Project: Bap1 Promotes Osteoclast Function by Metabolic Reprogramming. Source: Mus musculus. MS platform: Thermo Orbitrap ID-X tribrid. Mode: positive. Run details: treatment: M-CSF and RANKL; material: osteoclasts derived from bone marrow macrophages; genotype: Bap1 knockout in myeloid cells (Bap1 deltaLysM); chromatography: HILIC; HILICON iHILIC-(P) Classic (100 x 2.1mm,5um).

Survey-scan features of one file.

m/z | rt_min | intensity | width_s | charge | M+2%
171.149 | 1.20 | 3.2e5 | 5 | - | -
650.440 | 1.20 | 3.0e5 | 8 | 1 | -
520.333 | 1.20 | 2.7e5 | 7 | - | -
622.408 | 1.20 | 2.2e5 | 10 | - | -
466.329 | 1.20 | 1.8e5 | 17 | - | -
267.180 | 1.20 | 1.7e5 | 7 | - | -
193.143 | 1.22 | 6.9e6 | 8 | 1 | -
502.293 | 1.22 | 5.9e6 | 8 | 1 | 4
703.575 | 1.22 | 2.6e6 | 10 | 1 | 11
482.324 | 1.22 | 1.4e6 | 17 | 1 | -
701.560 | 1.22 | 1.2e6 | 8 | 1 | -
480.309 | 1.22 | 1.2e6 | 8 | 1 | -
117.091 | 1.22 | 8.5e5 | 8 | - | -
572.335 | 1.22 | 5.4e5 | 8 | 1 | -
210.170 | 1.22 | 5.4e5 | 7 | - | -
500.277 | 1.22 | 4.0e5 | 8 | 1 | -
464.314 | 1.22 | 3.3e5 | 8 | - | -
689.559 | 1.22 | 3.2e5 | 8 | 1 | -
209.138 | 1.22 | 2.9e5 | 8 | - | -
432.280 | 1.22 | 2.7e5 | 5 | - | -
476.307 | 1.22 | 2.7e5 | 7 | - | -
460.382 | 1.22 | 2.5e5 | 8 | - | -
175.133 | 1.22 | 2.3e5 | 7 | - | -
237.123 | 1.22 | 1.5e5 | 7 | - | -
290.284 | 1.22 | 1.5e5 | 7 | - | -
288.290 | 1.22 | 1.5e5 | 5 | - | -
120.081 | 1.22 | 1.4e5 | 10 | - | -
290.269 | 1.25 | 1.2e6 | 7 | 1 | -
438.298 | 1.25 | 8.7e5 | 7 | 1 | -
675.544 | 1.25 | 5.2e5 | 8 | 1 | -
352.233 | 1.25 | 3.3e5 | 7 | - | -
478.293 | 1.25 | 2.4e5 | 7 | - | -
524.335 | 1.25 | 2.3e5 | 7 | - | -
388.254 | 1.25 | 2.2e5 | 7 | - | -
416.356 | 1.25 | 2.1e5 | 8 | - | -
217.155 | 1.25 | 1.9e5 | 7 | - | -
164.074 | 1.25 | 1.5e5 | 7 | - | -
426.358 | 1.28 | 1.7e6 | 7 | 1 | -
283.175 | 1.28 | 9.1e5 | 7 | - | -
454.293 | 1.28 | 8.3e5 | 8 | 1 | -
300.202 | 1.28 | 7.7e5 | 7 | - | -
334.295 | 1.28 | 7.4e5 | 7 | - | -
570.356 | 1.28 | 7.3e5 | 8 | 1 | -
428.373 | 1.28 | 5.6e5 | 7 | 1 | -
203.139 | 1.28 | 4.3e5 | 7 | - | -
156.138 | 1.28 | 4.0e5 | 7 | - | -
550.387 | 1.28 | 3.3e5 | 8 | 1 | -
552.403 | 1.28 | 3.0e5 | 7 | - | -
378.321 | 1.28 | 2.9e5 | 7 | - | -
566.455 | 1.28 | 2.0e5 | 7 | - | -
344.228 | 1.28 | 2.0e5 | 7 | - | -
452.277 | 1.28 | 1.9e5 | 7 | - | -
124.087 | 1.28 | 1.6e5 | 10 | - | -
524.371 | 1.31 | 2.2e7 | 8 | 1 | 4
239.149 | 1.31 | 1.1e7 | 7 | 1 | -
400.342 | 1.31 | 3.4e6 | 7 | 1 | -
544.340 | 1.31 | 2.7e6 | 7 | 1 | -
256.175 | 1.31 | 2.0e6 | 7 | - | -
568.340 | 1.31 | 7.2e5 | 7 | 1 | -
398.327 | 1.31 | 5.6e5 | 7 | - | -
538.387 | 1.31 | 4.1e5 | 7 | 1 | -
546.355 | 1.31 | 3.9e5 | 7 | - | -
536.371 | 1.31 | 1.7e5 | 7 | - | -
572.371 | 1.31 | 1.5e5 | 7 | - | -
522.356 | 1.34 | 7.7e6 | 8 | 1 | -
510.356 | 1.34 | 1.3e6 | 7 | 1 | -
271.075 | 1.34 | 9.6e5 | 8 | - | -
520.340 | 1.34 | 7.7e5 | 7 | 1 | -
480.345 | 1.34 | 6.2e5 | 8 | - | -
508.376 | 1.34 | 6.1e5 | 10 | 1 | -
100.076 | 1.34 | 3.0e5 | 7 | - | -
510.392 | 1.34 | 2.8e5 | 7 | - | -
330.337 | 1.34 | 2.7e5 | 8 | - | -
542.324 | 1.34 | 2.1e5 | 7 | - | -
187.144 | 1.34 | 1.6e5 | 7 | - | -
233.150 | 1.34 | 1.5e5 | 7 | - | -
496.340 | 1.37 | 2.6e7 | 8 | 1 | 4
195.123 | 1.37 | 2.0e7 | 7 | - | -
494.324 | 1.37 | 1.8e6 | 8 | 1 | -
372.311 | 1.37 | 8.6e5 | 7 | 1 | -
482.361 | 1.37 | 8.5e5 | 8 | 1 | -
212.149 | 1.37 | 5.7e5 | 7 | - | -
133.086 | 1.37 | 4.8e5 | 12 | - | -
508.340 | 1.37 | 3.3e5 | 8 | - | -
280.129 | 1.37 | 2.5e5 | 8 | - | -
177.112 | 1.37 | 2.5e5 | 7 | - | -
362.327 | 1.39 | 3.5e7 | 7 | 1 | 3
406.353 | 1.39 | 8.0e6 | 7 | 1 | 2
468.308 | 1.39 | 1.5e6 | 8 | 1 | -
450.379 | 1.39 | 1.4e6 | 7 | 1 | -
494.405 | 1.39 | 2.9e5 | 10 | - | -
363.324 | 1.39 | 2.6e5 | 7 | - | -
388.323 | 1.39 | 2.2e5 | 7 | - | -
114.091 | 1.39 | 1.5e5 | 7 | - | -
318.300 | 1.42 | 1.6e8 | 7 | 1 | 2
319.299 | 1.42 | 7.4e5 | 7 | - | -
302.305 | 1.42 | 6.9e5 | 8 | - | -
173.479 | 1.42 | 5.2e5 | 12 | - | -
344.297 | 1.42 | 4.6e5 | 7 | - | -
79.575 | 1.42 | 3.0e5 | 7 | - | -
138.091 | 1.42 | 2.9e5 | 10 | - | -
79.575 | 1.42 | 2.5e5 | 7 | - | -
274.176 | 1.42 | 2.2e5 | 12 | - | -
176.093 | 1.42 | 2.2e5 | 7 | - | -
362.308 | 1.42 | 2.1e5 | 5 | - | -
151.097 | 1.45 | 4.4e6 | 5 | - | -
89.060 | 1.45 | 6.7e5 | 12 | - | -
256.263 | 1.45 | 2.7e5 | 8 | - | -
288.290 | 1.45 | 2.2e5 | 9 | - | -
227.175 | 1.45 | 1.9e5 | 5 | - | -
274.274 | 1.48 | 1.4e8 | 7 | 1 | 1
335.106 | 1.48 | 5.4e5 | 5 | - | -
300.290 | 1.48 | 3.1e5 | 5 | - | -
124.087 | 1.51 | 4.8e5 | 14 | - | -
171.113 | 1.54 | 1.8e5 | 32 | - | -
246.243 | 1.57 | 3.8e5 | 12 | 1 | -
130.086 | 1.59 | 3.1e5 | 7 | - | -
120.066 | 1.59 | 1.6e5 | 11 | - | -
298.097 | 1.62 | 3.0e6 | 14 | 1 | 4
168.066 | 1.62 | 2.0e6 | 12 | 1 | -
150.055 | 1.62 | 1.4e6 | 11 | 1 | -
123.055 | 1.65 | 2.6e6 | 9 | 1 | -
180.032 | 1.65 | 1.8e5 | 16 | - | -
161.092 | 1.65 | 1.8e5 | 12 | - | -
212.095 | 1.68 | 6.3e5 | 12 | - | -
123.055 | 1.74 | 1.0e6 | 9 | - | -
218.211 | 1.80 | 1.6e5 | 12 | 1 | -
162.076 | 1.80 | 1.4e5 | 11 | - | -
353.117 | 1.83 | 1.7e6 | 36 | 1 | 4
198.087 | 1.83 | 2.5e5 | 18 | 1 | -
171.043 | 1.86 | 2.2e5 | 5 | - | -
124.087 | 1.89 | 2.4e5 | 11 | - | -
83.060 | 1.89 | 1.9e5 | 14 | - | -
212.095 | 1.95 | 7.0e5 | 16 | - | -
303.071 | 1.98 | 8.6e5 | 16 | 1 | 1
127.039 | 1.98 | 3.6e5 | 14 | 1 | -
144.982 | 1.98 | 2.8e5 | 42 | - | -
124.087 | 1.98 | 2.5e5 | 71 | - | -
141.066 | 1.98 | 2.0e5 | 14 | 1 | -
92.037 | 2.07 | 8.8e5 | 28 | - | -
212.095 | 2.07 | 6.9e5 | 14 | - | -
122.096 | 2.07 | 3.4e5 | 28 | - | -
252.109 | 2.07 | 3.3e5 | 12 | 1 | -
98.071 | 2.13 | 2.5e5 | 69 | - | -
118.123 | 2.19 | 5.6e5 | 11 | 1 | -
246.170 | 2.19 | 1.7e5 | 16 | - | -
144.982 | 2.28 | 2.4e5 | 35 | - | -
242.284 | 2.37 | 5.6e5 | 12 | 1 | -
92.037 | 2.43 | 8.4e5 | 12 | 1 | -
212.095 | 2.43 | 8.1e5 | 37 | 1 | 6
123.080 | 2.43 | 1.5e5 | 48 | - | -
268.104 | 2.45 | 1.3e8 | 7 | 1 | 1
479.192 | 2.45 | 6.9e5 | 14 | 1 | -
122.096 | 2.45 | 4.2e5 | 68 | - | -
372.078 | 2.45 | 3.5e5 | 15 | - | -
269.101 | 2.48 | 2.1e6 | 14 | 1 | 4
268.095 | 2.48 | 1.0e6 | 10 | - | -
268.115 | 2.48 | 5.9e5 | 12 | - | -
543.187 | 2.48 | 3.3e5 | 12 | - | -
67.026 | 2.48 | 2.3e5 | 14 | - | -
268.121 | 2.48 | 2.0e5 | 12 | - | -
294.100 | 2.48 | 1.8e5 | 14 | - | -
268.091 | 2.48 | 1.8e5 | 14 | - | -
136.058 | 2.48 | 1.6e5 | 7 | - | -
136.066 | 2.48 | 1.4e5 | 14 | - | -
136.062 | 2.51 | 2.0e7 | 12 | 1 | -
232.154 | 2.51 | 7.2e5 | 15 | 1 | -
268.113 | 2.51 | 7.0e5 | 14 | - | -
119.035 | 2.51 | 3.2e5 | 14 | - | -
268.118 | 2.51 | 3.1e5 | 9 | - | -
137.059 | 2.51 | 2.9e5 | 14 | - | -
67.026 | 2.51 | 2.3e5 | 14 | - | -
136.065 | 2.54 | 1.7e5 | 14 | - | -
210.134 | 2.54 | 1.4e5 | 14 | - | -
173.479 | 2.57 | 2.7e5 | 9 | - | -
114.066 | 2.63 | 7.2e6 | 12 | 1 | -
214.253 | 2.63 | 3.9e5 | 14 | - | -
227.125 | 2.63 | 1.5e5 | 7 | - | -
136.062 | 2.65 | 1.1e7 | 9 | - | -
604.385 | 2.74 | 5.1e5 | 12 | 1 | 8
137.046 | 2.80 | 3.0e5 | 16 | 1 | -
92.037 | 2.92 | 8.5e5 | 33 | - | -
98.071 | 2.95 | 2.1e5 | 18 | - | -
92.037 | 2.98 | 7.8e5 | 13 | - | -
218.139 | 3.01 | 2.5e5 | 7 | 1 | -
229.155 | 3.04 | 3.4e5 | 7 | - | -
229.155 | 3.11 | 4.1e5 | 7 | 1 | -
299.208 | 3.11 | 1.7e5 | 18 | 1 | -
241.155 | 3.14 | 2.6e5 | 83 | - | -
124.087 | 3.17 | 2.5e5 | 13 | - | -
120.081 | 3.20 | 1.6e6 | 9 | 1 | 1
318.300 | 3.23 | 2.9e5 | 13 | 1 | -
212.095 | 3.26 | 6.0e5 | 18 | - | -
166.086 | 3.29 | 2.9e6 | 18 | 1 | -
120.081 | 3.29 | 2.7e6 | 9 | 1 | -
103.054 | 3.29 | 4.1e5 | 18 | 1 | -
136.062 | 3.29 | 3.5e5 | 13 | - | -
118.065 | 3.29 | 3.5e5 | 16 | 1 | -
120.081 | 3.38 | 2.6e6 | 11 | - | -
112.051 | 3.41 | 9.8e5 | 13 | 1 | -
